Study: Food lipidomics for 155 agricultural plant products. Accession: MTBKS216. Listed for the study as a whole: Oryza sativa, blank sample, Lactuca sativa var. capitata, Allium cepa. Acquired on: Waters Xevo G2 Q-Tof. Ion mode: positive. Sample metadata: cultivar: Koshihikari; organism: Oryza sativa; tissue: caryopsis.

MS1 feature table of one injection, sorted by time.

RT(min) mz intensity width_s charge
12.16 338.339 7.6e2 2 -
12.16 252.188 6.1e2 3 -
12.17 251.187 1.8e3 7 -
12.18 111.095 7.4e2 3 -
12.18 309.215 6.9e2 3 -
12.19 205.089 7.5e2 2 -
12.19 257.138 6.0e2 2 -
12.20 261.146 7.1e2 2 -
12.20 195.124 6.7e2 5 -
12.20 1043.003 6.3e2 2 -
12.20 188.958 1.6e3 4 -
12.20 190.958 1.5e3 5 -
12.20 1042.976 8.6e2 3 -
12.20 293.179 6.3e2 2 -
12.21 420.318 1.5e3 9 1
12.21 309.231 8.9e2 5 -
12.21 151.100 8.8e2 4 -
12.21 185.118 7.6e2 8 -
12.21 156.140 7.2e2 1 -
12.21 169.085 1.2e3 5 -
12.22 251.188 1.8e3 5 -
12.22 239.127 6.4e2 3 -
12.22 371.316 9.3e2 5 -
12.22 171.100 6.3e2 3 -
12.23 149.935 9.7e2 3 -
12.23 213.114 6.7e2 2 -
12.23 267.163 6.4e2 3 -
12.23 193.145 1.0e3 10 -
12.23 169.121 6.4e2 2 -
12.23 255.162 6.0e2 5 -
12.23 227.128 9.0e2 4 -
12.24 209.121 7.4e2 3 -
12.24 171.107 7.3e2 2 -
12.25 190.959 1.3e3 16 -
12.25 898.790 6.3e2 4 -
12.26 449.338 1.3e3 9 -
12.26 211.136 6.2e2 4 -
12.27 399.343 1.3e3 7 -
12.27 227.124 8.6e2 3 -
12.27 413.268 7.9e2 8 -
12.27 211.133 8.1e2 6 -
12.27 151.090 6.7e2 2 -
12.27 131.071 6.6e2 2 -
12.28 267.151 1.2e3 2 -
12.28 207.167 8.6e2 2 -
12.28 205.089 7.4e2 3 -
12.28 167.109 7.3e2 5 -
12.29 237.169 1.3e3 2 -
12.29 1069.992 9.9e2 9 -
12.30 874.777 6.7e2 1 -
12.30 1068.991 1.4e3 7 -
12.30 444.402 1.1e3 6 -
12.30 227.131 1.1e3 3 -
12.31 151.100 9.6e2 7 -
12.31 155.108 8.2e2 7 -
12.31 213.112 6.4e2 3 -
12.32 420.333 1.1e3 3 -
12.33 309.226 1.1e3 3 -
12.33 169.085 8.0e2 3 -
12.33 450.351 6.0e2 2 -
12.34 188.959 1.2e3 6 -
12.34 171.129 6.1e2 2 -
12.34 188.963 1.0e3 2 -
12.34 400.365 6.9e2 1 -
12.34 420.318 1.6e3 6 -
12.34 399.348 1.1e3 4 -
12.34 205.086 7.2e2 11 -
12.35 103.112 1.5e3 2 -
12.35 449.355 6.6e2 2 -
12.35 207.161 9.5e2 2 -
12.35 449.333 6.3e2 3 -
12.36 399.339 1.2e3 2 -
12.36 338.342 6.9e2 7 -
12.36 227.128 8.2e2 4 -
12.36 211.130 6.6e2 2 1
12.37 428.384 6.3e2 3 -
12.37 227.205 6.9e2 2 -
12.37 166.960 6.0e2 3 -
12.38 477.367 6.4e2 3 -
12.39 188.959 1.5e3 21 -
12.39 420.326 1.3e3 1 -
12.39 413.269 7.3e2 4 -
12.40 182.189 6.9e2 1 -
12.40 195.125 1.2e3 8 -
12.41 478.369 8.6e2 3 -
12.41 141.091 8.4e2 2 -
12.41 280.161 7.5e2 2 -
12.41 444.400 6.7e2 3 -
12.43 114.090 1.2e3 1 -
12.43 450.364 6.9e2 2 -
12.43 153.090 6.0e2 2 -
12.43 399.331 1.1e3 3 -
12.43 449.338 9.7e2 4 -
12.44 227.126 1.1e3 4 -
12.44 163.129 6.2e2 2 -
12.44 441.291 6.1e2 3 -
12.45 183.103 9.4e2 5 -
12.45 102.093 8.8e2 2 -
12.45 237.172 8.7e2 2 -
12.45 103.115 7.9e2 2 -
12.46 444.405 1.0e3 7 -
12.46 156.138 8.8e2 2 -
12.47 155.109 1.1e3 2 -
12.47 193.144 1.2e3 7 -
12.47 207.161 7.1e2 4 -
12.47 338.340 6.9e2 4 -
12.48 182.193 7.2e2 3 -
12.48 1057.966 6.0e2 2 -
12.49 420.323 1.3e3 3 -
12.49 211.134 1.0e3 8 -
12.49 139.050 6.8e2 2 -
12.50 371.315 9.9e2 13 -
12.50 442.311 6.9e2 2 -
12.50 171.130 6.0e2 1 -
12.51 190.957 1.2e3 2 -
12.51 413.263 8.6e2 2 -
12.51 163.133 8.2e2 2 -
12.52 227.129 1.0e3 4 -
12.52 157.088 6.6e2 4 -
12.52 478.354 6.0e2 3 -
12.53 123.079 7.1e2 2 -
12.53 393.288 6.7e2 6 -
12.53 183.102 7.9e2 5 -
12.53 195.138 7.6e2 2 -
12.53 900.803 7.1e2 4 -
12.53 195.125 6.6e2 4 -
12.53 237.171 6.5e2 4 -
12.54 1018.970 8.8e2 2 -
12.54 309.227 7.2e2 6 -
12.54 477.368 6.4e2 2 -
12.55 441.300 6.1e2 3 -
12.56 1019.977 9.7e2 7 1
12.56 217.105 8.9e2 1 -
12.56 171.147 1.2e3 7 -
12.56 874.786 6.3e2 3 -
12.56 399.348 1.6e3 4 -
12.56 193.144 1.1e3 8 -
12.56 169.083 9.4e2 2 -
12.57 420.323 1.4e3 3 -
12.57 167.105 7.8e2 2 -
12.57 111.092 6.6e2 3 -
12.57 444.406 9.3e2 5 -
12.57 450.360 8.0e2 3 -
12.58 151.096 1.2e3 6 -
12.58 399.342 8.5e2 4 -
12.58 371.311 1.2e3 4 -
12.58 116.110 6.4e2 2 -
12.59 1018.985 1.3e3 4 -
12.59 151.099 7.4e2 4 -
12.59 114.087 6.6e2 2 -
12.59 436.352 6.6e2 2 -
12.59 153.092 6.5e2 2 -
12.59 197.119 6.3e2 4 -
12.59 239.128 8.4e2 1 -
12.59 171.128 7.6e2 2 -
12.59 400.352 6.1e2 2 -
12.60 413.270 9.9e2 5 -
12.60 1044.990 8.8e2 3 -
12.60 185.123 8.5e2 3 -
12.61 183.102 1.4e3 2 -
12.61 157.085 7.6e2 2 -
12.61 217.104 7.5e2 2 -
12.61 114.095 6.8e2 2 -
12.62 1045.989 1.1e3 3 1
12.62 1018.951 6.6e2 3 -
12.63 1020.964 8.5e2 2 -
12.63 225.114 6.9e2 7 -
12.63 371.317 1.0e3 7 -
12.63 444.398 7.7e2 2 -
12.63 141.090 7.4e2 5 -
12.63 898.769 6.5e2 2 -
12.63 103.111 1.7e3 3 -
12.64 450.360 9.1e2 2 -
12.65 169.086 1.3e3 8 -
12.65 195.123 1.3e3 2 -
12.66 413.265 7.9e2 15 -
12.66 229.200 7.1e2 4 -
12.66 167.104 6.9e2 2 -
12.67 171.149 1.3e3 3 -
12.67 399.342 8.0e2 3 -
12.67 157.083 6.4e2 2 -
12.67 163.136 6.3e2 2 -
12.67 413.275 7.6e2 3 -
12.67 239.131 6.3e2 2 -
12.69 195.131 7.3e2 3 -
12.69 1046.003 6.3e2 2 -
12.69 157.087 6.2e2 4 -
12.70 477.359 6.7e2 3 -
12.70 193.144 1.1e3 5 -
12.70 139.050 8.0e2 2 -
12.70 441.291 6.3e2 2 -
12.70 227.131 1.3e3 3 -
12.71 190.957 1.7e3 10 -
12.71 171.101 7.4e2 3 -
12.72 199.175 6.1e2 4 -
12.73 139.081 8.8e2 1 -
12.73 211.128 1.1e3 4 -
12.73 195.142 6.3e2 2 -
12.73 255.193 8.3e2 2 -
12.73 141.092 6.3e2 1 -
